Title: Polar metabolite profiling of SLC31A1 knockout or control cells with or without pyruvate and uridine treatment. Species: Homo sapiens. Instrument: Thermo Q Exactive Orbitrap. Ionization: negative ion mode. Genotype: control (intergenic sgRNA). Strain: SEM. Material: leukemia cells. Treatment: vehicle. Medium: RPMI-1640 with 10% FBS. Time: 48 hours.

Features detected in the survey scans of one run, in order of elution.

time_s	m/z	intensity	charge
589	396.961	6.4e5	-
589	274.001	1.6e5	-
589	343.030	1.2e5	-
589	259.986	1.1e5	-
589	609.089	8.2e4	-
590	346.057	1.3e6	1
590	112.012	6.3e5	-
590	290.968	4.2e5	-
590	466.002	2.2e5	1
590	208.047	2.1e5	-
590	640.031	2.0e5	-
590	801.120	2.0e5	-
590	197.977	1.8e5	-
590	276.044	1.5e5	-
590	158.925	1.5e5	-
590	930.089	1.3e5	-
590	331.031	1.1e5	-
590	345.083	1.0e5	-
590	444.017	8.8e4	-
591	658.036	1.1e5	1
591	245.972	1.0e6	-
591	390.037	7.3e5	-
591	134.047	6.8e5	-
591	130.999	5.1e5	-
591	853.059	4.9e5	1
591	228.052	4.8e5	1
591	447.991	3.8e5	1
591	365.055	2.9e5	-
591	217.016	2.3e5	-
591	515.056	1.7e5	1
591	533.065	1.4e5	-
591	174.013	1.4e5	-
591	448.005	1.3e5	-
591	94.030	1.2e5	-
591	322.079	8.0e4	-
591	338.073	7.3e4	-
592	323.029	1.0e6	1
592	73.029	4.0e5	-
592	152.981	3.5e5	-
592	429.059	2.6e5	-
592	84.017	1.5e5	-
592	185.987	1.1e5	-
592	249.025	1.1e5	-
592	601.072	1.0e5	-
592	160.025	8.6e4	-
592	236.998	8.0e4	-
592	599.021	7.8e4	-
592	397.100	7.7e4	-
592	143.072	7.5e4	-
592	130.087	7.5e4	-
592	368.010	7.4e4	-
594	425.004	3.4e5	-
594	392.036	3.3e5	-
594	423.040	2.8e5	-
594	405.029	1.4e5	-
594	318.095	1.0e5	-
594	281.028	7.8e4	-
594	302.534	8.0e5	2
594	443.014	4.0e5	-
594	177.041	3.0e5	-
594	411.049	2.9e5	-
594	578.961	2.0e5	-
594	481.040	2.0e5	-
594	146.982	1.8e5	-
594	118.023	1.6e5	-
594	423.115	1.1e5	-
594	185.112	9.1e4	-
594	124.040	8.9e4	-
594	112.004	8.7e4	-
594	446.075	7.6e4	-
595	617.033	1.1e5	-
595	231.015	7.4e4	-
595	421.073	3.2e5	1
595	207.051	2.5e5	-
595	190.950	1.5e5	-
595	128.980	1.5e5	-
595	361.019	1.3e5	-
595	520.990	1.2e5	-
595	246.975	1.1e5	-
595	397.044	8.5e4	-
595	387.058	8.4e4	-
595	408.061	7.7e4	-
595	205.035	7.5e4	-
595	313.045	7.0e4	-
597	231.051	1.5e6	1
597	320.063	4.9e5	1
597	111.020	2.3e5	-
597	140.983	1.6e5	-
597	613.144	1.3e5	-
597	175.033	1.2e5	-
597	152.035	1.1e5	-
597	150.002	1.1e5	-
597	129.059	9.5e4	-
597	121.041	9.3e4	-
597	465.069	8.1e4	-
597	541.085	8.0e4	-
597	454.572	7.7e4	-
598	102.028	2.0e5	-
598	559.098	1.2e5	1
598	258.039	1.1e5	-
598	582.109	9.5e4	-
598	366.069	8.6e4	-
598	465.090	8.4e4	-
598	183.030	7.6e4	-
600	127.004	1.4e6	-
600	424.043	9.3e5	-
600	417.053	6.2e5	1
600	440.999	2.5e5	-
600	154.002	1.6e5	-
600	153.990	1.5e5	-
600	189.021	1.3e5	-
600	600.120	8.6e4	-
600	202.072	8.4e4	-
600	153.946	8.0e4	-
601	399.042	7.0e5	1
601	406.032	6.9e5	-
601	112.988	4.9e5	-
601	163.019	1.4e5	-
601	755.081	1.4e5	-
601	656.026	1.2e5	-
601	233.011	1.0e5	-
601	223.025	9.3e4	-
601	599.109	8.9e4	-
601	123.056	8.5e4	-
601	154.047	8.0e4	-
601	453.995	7.3e4	-
603	134.047	4.2e5	-
603	118.998	2.7e5	-
603	549.094	1.5e5	-
603	571.078	8.0e4	-
603	102.020	7.4e4	-
603	189.041	7.4e4	-
603	614.147	7.4e4	-
603	362.042	7.1e4	-
604	598.104	1.7e5	-
604	201.004	8.7e5	1
604	634.048	3.4e5	1
604	251.041	1.6e5	-
604	153.991	1.4e5	-
604	77.013	1.1e5	-
604	140.035	8.2e4	-
604	164.035	7.5e4	-
604	107.024	7.2e4	-
604	377.035	7.2e4	-
606	422.027	1.2e6	-
606	438.983	1.4e5	-
606	456.993	9.4e4	-
606	257.982	1.1e6	-
606	228.997	6.0e5	1
606	421.025	2.3e5	-
606	557.082	2.0e5	-
606	138.986	1.9e5	-
606	259.984	1.7e5	-
606	207.004	1.6e5	-
606	479.085	1.5e5	-
606	602.988	1.3e5	-
606	459.002	1.3e5	-
606	247.031	9.2e4	-
606	263.089	8.9e4	-
606	166.054	8.5e4	-
606	405.029	7.9e4	-
606	308.982	7.3e4	-
607	437.019	7.6e5	1
607	98.967	2.6e5	-
607	171.103	1.3e5	-
607	593.101	1.3e5	-
607	232.046	1.1e5	-
607	171.139	1.1e5	-
607	325.079	8.3e4	-
607	246.062	8.0e4	-
607	185.112	7.6e4	-
607	244.971	7.1e4	-
607	289.069	7.1e4	-
609	455.086	2.0e5	1
609	142.015	1.2e5	-
609	294.083	1.1e5	-
609	310.989	8.4e4	-
609	241.036	7.4e4	-
609	287.041	7.0e4	-
610	347.041	8.2e4	-
610	257.982	7.8e5	-
610	302.052	3.0e5	-
610	197.994	1.8e5	-
610	172.958	1.8e5	-
610	259.985	1.6e5	-
610	154.004	1.5e5	-
610	156.001	1.1e5	-
610	197.913	9.1e4	-
610	276.988	8.1e4	-
610	197.975	7.7e4	-
612	110.991	1.6e5	-
612	205.035	1.3e5	-
613	257.982	4.2e5	-
613	407.008	1.9e5	-
613	197.977	1.8e5	-
613	399.057	1.5e5	-
613	262.057	1.4e5	-
613	411.078	8.8e4	-
613	114.056	7.1e4	-
615	337.042	6.1e5	1
